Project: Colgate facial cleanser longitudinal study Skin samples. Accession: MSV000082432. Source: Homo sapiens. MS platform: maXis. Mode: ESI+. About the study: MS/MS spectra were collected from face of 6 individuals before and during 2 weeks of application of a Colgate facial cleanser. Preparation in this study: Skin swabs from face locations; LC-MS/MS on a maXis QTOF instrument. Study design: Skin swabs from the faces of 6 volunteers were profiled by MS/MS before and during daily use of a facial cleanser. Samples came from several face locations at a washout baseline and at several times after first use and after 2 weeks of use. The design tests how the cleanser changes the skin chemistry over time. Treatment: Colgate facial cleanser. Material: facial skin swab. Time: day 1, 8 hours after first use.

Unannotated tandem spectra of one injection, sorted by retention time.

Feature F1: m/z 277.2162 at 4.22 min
95.083   37; 148.122   33; 161.130   53; 163.144   38; 179.073   49; 185.021   41; 187.114   60; 203.142   30; 207.963   8; 233.134   100; 234.139   53; 261.118   36

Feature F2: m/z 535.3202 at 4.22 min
109.069   10; 163.117   10; 175.110   12; 189.135   10; 231.125   10; 245.128   12; 325.112   19; 331.179   13; 335.175   11; 419.239   13; 437.246   10; 517.323   12; 533.304   40; 535.326   100

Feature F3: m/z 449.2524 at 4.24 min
99.044   11; 183.107   20; 184.072   10; 210.150   12; 291.166   21; 333.160   12; 335.198   12; 351.253   10; 376.232   13; 429.257   14; 430.262   10; 433.254   10; 447.261   35; 449.249   100

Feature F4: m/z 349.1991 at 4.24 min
125.095   19; 179.105   15; 211.133   17; 213.008   14; 213.159   12; 231.095   22; 259.201   17; 271.168   13; 293.218   13; 328.074   16; 331.208   15; 333.200   18; 347.177   31; 349.197   100

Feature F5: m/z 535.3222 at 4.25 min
91.057   11; 125.093   8; 165.092   9; 177.055   8; 181.049   9; 191.137   10; 249.153   10; 251.127   20; 291.159   10; 335.185   10; 419.248   19; 517.310   11; 533.308   51; 535.318   100

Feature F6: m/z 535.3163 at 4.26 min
181.123   7; 191.073   11; 207.134   8; 217.089   13; 223.093   12; 309.166   11; 335.198   8; 419.233   16; 477.276   9; 517.361   8; 533.272   21; 533.316   25; 533.356   8; 535.321   100

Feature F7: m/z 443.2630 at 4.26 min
99.079   29; 109.061   28; 151.143   34; 161.094   32; 167.107   46; 186.070   32; 227.171   33; 267.169   28; 286.119   32; 329.224   40; 345.121   38; 381.222   30; 409.261   100; 443.269   28

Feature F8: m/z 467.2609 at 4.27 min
109.064   23; 118.031   26; 143.106   71; 159.120   22; 179.108   31; 183.104   38; 199.138   23; 201.061   31; 249.108   30; 261.149   48; 425.209   23; 465.204   42; 465.242   69; 467.262   100

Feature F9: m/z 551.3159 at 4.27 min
107.082   14; 182.048   12; 184.073   35; 251.130   12; 277.083   13; 335.184   21; 337.110   13; 339.111   13; 351.133   13; 392.207   12; 534.313   13; 548.373   18; 549.301   72; 551.314   100

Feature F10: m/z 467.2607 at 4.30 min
85.038   16; 137.095   16; 149.068   14; 149.137   17; 165.091   17; 189.120   15; 239.128   48; 251.129   14; 291.178   19; 393.229   17; 433.281   16; 465.168   14; 465.276   41; 467.259   100

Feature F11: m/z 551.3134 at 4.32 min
125.101   8; 175.154   9; 184.070   22; 228.141   10; 291.159   10; 335.190   14; 375.223   10; 491.277   11; 493.275   10; 497.327   8; 533.310   9; 548.314   13; 549.297   37; 551.314   100

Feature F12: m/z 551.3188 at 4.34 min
104.111   17; 177.110   17; 221.131   19; 261.118   23; 291.156   18; 335.195   16; 367.209   15; 377.230   16; 409.236   16; 451.255   17; 530.359   17; 549.301   71; 549.367   23; 551.324   100

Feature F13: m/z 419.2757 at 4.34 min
99.043   19; 111.044   19; 161.084   18; 167.066   21; 177.092   22; 181.051   48; 190.059   19; 263.100   26; 293.103   22; 293.167   18; 362.243   16; 401.272   23; 417.239   43; 419.277   100

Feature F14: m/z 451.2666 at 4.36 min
123.081   21; 167.072   20; 171.101   14; 193.120   20; 227.127   18; 245.138   39; 333.204   21; 335.188   18; 415.234   26; 416.239   24; 432.259   19; 433.249   20; 449.259   55; 451.265   100

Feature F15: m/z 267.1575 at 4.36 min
105.069   8; 137.134   12; 152.116   11; 163.145   7; 183.096   8; 205.084   9; 225.052   11; 231.171   11; 249.155   16; 249.182   6; 249.253   7; 257.074   6; 265.079   7; 267.154   100

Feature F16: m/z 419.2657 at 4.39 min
105.065   37; 149.138   52; 180.079   48; 181.083   43; 195.139   48; 217.148   55; 221.151   43; 233.114   42; 245.136   44; 253.100   42; 341.187   39; 359.222   71; 361.224   45; 417.249   100

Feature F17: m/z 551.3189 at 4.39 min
184.075   15; 251.131   9; 269.163   9; 347.178   10; 349.199   10; 355.199   10; 377.198   12; 409.226   10; 533.297   10; 548.365   11; 549.305   37; 549.335   35; 549.380   15; 551.325   100

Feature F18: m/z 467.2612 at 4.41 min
83.049   27; 99.043   33; 102.062   22; 125.094   22; 151.117   27; 198.105   23; 221.114   27; 231.135   21; 232.178   20; 245.137   21; 281.041   21; 430.241   27; 448.238   20; 465.275   100

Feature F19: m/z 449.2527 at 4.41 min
101.059   9; 193.118   8; 221.079   7; 227.078   8; 249.112   11; 299.123   8; 307.161   8; 309.165   11; 333.167   7; 351.217   13; 433.255   11; 447.229   24; 447.300   8; 449.251   100

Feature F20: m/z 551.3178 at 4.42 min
184.073   38; 193.077   18; 247.934   18; 293.174   18; 297.192   19; 335.180   28; 335.241   15; 351.180   17; 359.154   32; 436.231   17; 549.265   16; 549.309   69; 549.367   23; 551.311   100

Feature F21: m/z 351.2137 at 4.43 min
109.065   6; 138.098   6; 173.137   6; 183.108   6; 188.153   5; 219.141   5; 224.066   5; 230.128   5; 255.133   6; 263.076   7; 333.246   8; 349.192   21; 349.236   5; 351.212   100

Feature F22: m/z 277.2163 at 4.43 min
99.044   24; 111.115   12; 113.058   28; 150.982   18; 153.096   18; 162.129   13; 207.116   8; 219.134   15; 222.109   22; 233.134   11; 249.127   14; 259.068   11; 259.184   17; 277.213   100

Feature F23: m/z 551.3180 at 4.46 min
132.084   13; 165.091   18; 171.117   14; 193.124   21; 245.139   14; 247.162   19; 283.178   14; 327.181   14; 335.180   35; 341.123   13; 394.219   17; 459.285   16; 549.307   100; 551.312   93

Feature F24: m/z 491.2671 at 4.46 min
125.061   19; 127.074   22; 211.092   18; 251.136   19; 277.176   27; 284.081   20; 335.181   26; 415.264   21; 455.267   22; 457.250   18; 471.258   22; 489.246   39; 489.284   37; 491.272   100

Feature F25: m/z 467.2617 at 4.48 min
165.068   25; 177.126   33; 179.141   26; 199.146   24; 205.161   29; 213.151   29; 267.154   26; 293.138   33; 363.179   27; 464.252   26; 465.207   29; 465.248   85; 465.328   26; 467.265   100

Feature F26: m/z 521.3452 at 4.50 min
143.084   6; 181.062   5; 200.161   5; 235.128   6; 241.090   5; 253.187   6; 271.197   5; 274.191   6; 335.197   7; 370.207   5; 487.341   6; 503.334   19; 519.325   46; 521.341   100

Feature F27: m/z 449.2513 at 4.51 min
93.071   30; 137.061   30; 160.120   17; 193.120   30; 245.138   51; 249.152   20; 259.153   31; 266.155   18; 333.200   25; 429.231   21; 429.261   19; 447.235   22; 447.269   22; 449.251   100

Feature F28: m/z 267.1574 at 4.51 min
93.072   8; 133.100   12; 164.104   6; 168.106   8; 195.172   5; 207.062   5; 231.137   5; 249.140   13; 250.150   8; 262.852   3; 265.096   8; 265.150   5; 265.226   11; 267.156   100

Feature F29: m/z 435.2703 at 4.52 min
125.097   5; 135.083   4; 193.117   6; 209.083   4; 247.129   3; 255.164   3; 283.167   4; 305.169   3; 333.197   3; 377.235   4; 417.292   3; 433.209   6; 433.251   21; 435.268   100

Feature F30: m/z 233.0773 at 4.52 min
95.084   89; 160.117   61; 178.129   100; 199.108   52

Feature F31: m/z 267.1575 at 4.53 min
113.092   9; 115.071   7; 127.144   6; 133.100   7; 141.019   8; 165.057   6; 169.084   7; 181.116   9; 221.154   7; 223.141   10; 249.138   7; 249.184   9; 251.198   8; 267.156   100

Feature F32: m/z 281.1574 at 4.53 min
107.090   45; 159.109   44; 165.068   49; 173.097   69; 181.062   36; 187.104   42; 188.111   35; 197.063   100; 198.066   38; 211.078   45; 239.102   73; 245.151   51; 263.163   40; 263.197   39

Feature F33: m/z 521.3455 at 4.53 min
185.115   11; 190.158   10; 249.224   11; 251.174   13; 333.170   15; 347.186   13; 403.216   13; 487.326   12; 502.201   10; 503.290   10; 519.238   17; 519.278   23; 519.330   92; 521.348   100

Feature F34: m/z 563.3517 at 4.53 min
109.072   13; 119.084   13; 177.112   20; 233.145   16; 249.145   13; 259.168   13; 261.109   19; 275.196   12; 335.230   13; 361.206   12; 517.311   12; 560.350   14; 561.308   42; 563.345   100

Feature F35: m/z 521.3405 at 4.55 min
99.039   6; 170.108   7; 225.149   8; 227.123   7; 237.096   6; 251.167   7; 303.183   6; 357.878   8; 360.226   6; 447.252   6; 487.346   8; 503.330   9; 519.308   38; 521.341   100

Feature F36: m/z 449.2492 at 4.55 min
184.073   59; 187.088   50; 217.150   56; 223.096   93; 233.120   51; 246.148   64; 257.130   53; 265.137   55; 275.166   53; 286.151   51; 309.174   100; 351.210   79; 429.251   57; 447.263   75

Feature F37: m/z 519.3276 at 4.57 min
105.073   10; 123.083   24; 195.088   12; 197.132   9; 235.184   9; 255.168   9; 271.154   9; 287.204   9; 306.149   9; 333.162   10; 481.287   12; 503.331   17; 517.312   25; 519.327   100

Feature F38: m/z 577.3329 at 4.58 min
101.066   15; 107.084   18; 177.060   28; 209.157   19; 215.129   17; 263.089   16; 316.236   15; 365.144   17; 425.209   15; 540.318   16; 551.293   15; 561.348   19; 575.325   55; 577.341   100

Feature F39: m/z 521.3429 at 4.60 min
108.087   8; 176.111   11; 189.131   9; 195.076   9; 249.149   10; 296.136   8; 319.148   11; 337.104   10; 391.210   9; 403.231   8; 518.313   11; 519.250   19; 519.326   70; 521.344   100

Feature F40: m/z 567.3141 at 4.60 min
109.100   15; 137.064   15; 147.120   13; 167.104   27; 177.052   14; 251.127   44; 255.119   15; 265.143   21; 293.135   15; 302.266   20; 547.362   15; 565.284   19; 565.366   27; 567.312   100

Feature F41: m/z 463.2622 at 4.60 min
107.086   26; 176.073   25; 189.123   30; 200.098   27; 202.168   35; 226.125   34; 269.087   34; 328.249   45; 341.100   26; 363.269   32; 369.223   28; 377.258   24; 461.247   100; 461.288   38

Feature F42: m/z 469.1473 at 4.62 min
99.044   15; 101.065   15; 107.046   15; 113.058   17; 251.204   17; 275.194   17; 293.175   15; 307.152   19; 324.131   15; 425.201   17; 452.219   16; 467.258   20; 467.303   15; 469.147   100

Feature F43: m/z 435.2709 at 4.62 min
125.094   7; 161.059   6; 207.146   10; 217.080   5; 227.132   9; 291.156   6; 304.189   6; 306.219   8; 319.189   11; 335.186   12; 377.231   12; 413.220   6; 433.251   30; 435.269   100

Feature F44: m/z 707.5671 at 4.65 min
184.072   35; 240.227   33; 262.217   29; 263.178   21; 297.199   26; 298.089   19; 307.268   18; 343.232   18; 343.298   61; 365.275   100; 366.282   19; 444.045   20; 451.223   19; 705.379   43

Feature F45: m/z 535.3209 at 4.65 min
136.125   9; 160.053   11; 184.080   9; 251.131   11; 309.139   8; 325.170   9; 351.211   10; 357.150   9; 419.245   21; 477.292   16; 517.307   12; 533.306   68; 533.383   15; 535.325   100

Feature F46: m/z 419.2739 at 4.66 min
185.075   5; 191.070   6; 205.117   6; 211.097   6; 225.152   4; 227.126   14; 243.164   6; 292.691   4; 399.247   16; 400.234   8; 401.266   4; 403.263   6; 417.266   9; 419.277   100

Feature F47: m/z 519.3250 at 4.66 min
113.063   9; 225.141   9; 233.077   17; 233.150   10; 369.228   10; 405.227   10; 481.293   10; 483.284   15; 499.294   14; 501.316   12; 502.316   12; 517.276   43; 517.311   51; 519.321   100

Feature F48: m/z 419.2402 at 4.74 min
105.067   17; 110.071   27; 123.045   20; 167.078   29; 167.106   18; 227.125   20; 233.149   21; 259.162   17; 282.233   23; 310.243   19; 404.287   18; 417.230   26; 417.263   41; 419.239   100

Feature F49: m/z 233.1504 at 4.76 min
128.036   11; 171.139   31; 206.093   23; 212.053   7; 217.010   17; 223.054   12; 233.153   100

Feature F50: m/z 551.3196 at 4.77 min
155.113   15; 207.096   25; 249.146   18; 328.214   18; 335.176   28; 336.188   17; 349.201   20; 377.190   16; 391.210   15; 493.285   15; 548.294   28; 549.259   23; 549.309   100; 551.321   94

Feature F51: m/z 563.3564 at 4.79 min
231.120   18; 279.096   17; 333.211   20; 363.220   23; 377.226   16; 387.195   15; 411.287   25; 445.261   21; 447.263   16; 560.323   18; 561.291   30; 561.342   86; 561.387   15; 563.362   100

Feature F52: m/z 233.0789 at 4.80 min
173.055   20; 182.027   19; 189.126   17; 211.122   16; 233.081   100

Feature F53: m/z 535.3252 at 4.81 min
97.064   10; 109.062   11; 151.117   9; 177.058   18; 184.076   26; 228.164   10; 253.183   9; 279.154   9; 309.164   11; 335.183   13; 484.315   11; 520.326   9; 533.314   42; 535.323   100

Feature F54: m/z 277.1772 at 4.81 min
97.105   15; 117.069   14; 119.092   20; 152.068   14; 159.121   14; 159.969   12; 171.140   11; 179.034   14; 183.139   11; 215.123   15; 241.194   13; 243.131   12; 259.161   14; 277.174   100

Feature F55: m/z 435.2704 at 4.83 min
113.061   7; 139.048   6; 151.111   12; 193.118   8; 221.095   7; 289.179   7; 293.138   6; 351.114   7; 401.228   7; 419.234   10; 421.268   7; 433.161   6; 433.253   28; 435.269   100

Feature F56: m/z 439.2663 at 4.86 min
125.095   46; 133.093   27; 139.072   29; 199.062   33; 201.096   28; 227.133   53; 258.108   29; 261.145   30; 375.239   29; 402.311   31; 407.277   37; 420.246   28; 423.272   34; 439.273   100

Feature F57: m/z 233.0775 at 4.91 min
95.053   18; 131.004   13; 172.063   14; 172.143   8; 205.067   8; 233.075   100

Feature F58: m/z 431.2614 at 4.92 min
95.089   2; 115.038   2; 163.070   2; 163.109   2; 205.144   2; 267.202   2; 302.182   2; 317.086   2; 375.211   3; 395.265   2; 397.223   2; 415.229   1; 429.225   4; 431.258   100

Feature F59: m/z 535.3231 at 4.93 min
125.095   14; 155.104   11; 167.066   13; 184.077   16; 188.114   12; 261.145   13; 318.198   13; 331.189   16; 343.302   11; 490.338   11; 518.316   14; 533.215   12; 533.307   100; 535.319   93

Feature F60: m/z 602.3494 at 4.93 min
170.124   28; 188.127   24; 227.127   100; 245.135   45; 275.144   28; 347.181   25; 405.139   23; 409.120   29; 465.061   22; 501.289   22; 569.288   32; 584.380   29; 599.371   51; 600.314   33
